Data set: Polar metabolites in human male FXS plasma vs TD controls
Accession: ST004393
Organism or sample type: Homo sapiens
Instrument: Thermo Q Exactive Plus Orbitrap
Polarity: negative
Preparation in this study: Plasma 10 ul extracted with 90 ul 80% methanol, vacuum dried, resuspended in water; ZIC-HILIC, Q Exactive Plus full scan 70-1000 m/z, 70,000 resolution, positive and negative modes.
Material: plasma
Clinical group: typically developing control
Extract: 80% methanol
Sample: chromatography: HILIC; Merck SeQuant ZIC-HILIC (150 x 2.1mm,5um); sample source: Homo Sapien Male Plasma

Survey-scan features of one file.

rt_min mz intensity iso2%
6.12 74.992 1.0e5 -
6.12 172.949 9.2e4 -
6.12 224.027 7.8e4 -
6.12 225.024 6.9e4 -
6.15 325.185 6.9e5 -
6.15 199.037 3.7e5 -
6.15 157.061 3.1e5 -
6.15 94.976 1.5e5 -
6.15 115.014 1.4e5 -
6.15 201.034 1.3e5 -
6.15 103.002 9.8e4 -
6.15 185.046 9.7e4 -
6.15 114.027 8.2e4 -
6.15 181.071 8.1e4 -
6.15 209.066 7.9e4 -
6.15 126.030 7.7e4 -
6.15 327.130 7.5e5 3
6.17 121.040 7.9e5 -
6.17 311.169 7.9e5 -
6.17 90.008 7.5e5 -
6.17 108.019 7.3e5 -
6.17 94.003 3.6e5 -
6.17 265.148 3.0e5 -
6.17 120.019 2.9e5 -
6.17 76.003 2.8e5 -
6.17 97.039 2.7e5 -
6.17 152.046 2.7e5 -
6.17 135.030 2.6e5 -
6.17 166.061 2.6e5 -
6.17 135.066 2.3e5 -
6.17 285.573 2.3e5 -
6.17 162.078 2.2e5 -
6.17 204.089 2.1e5 -
6.17 139.050 2.1e5 -
6.17 191.093 2.0e5 -
6.17 113.034 2.0e5 -
6.17 191.057 1.8e5 -
6.17 176.046 1.6e5 -
6.17 217.108 1.6e5 -
6.17 140.045 1.6e5 -
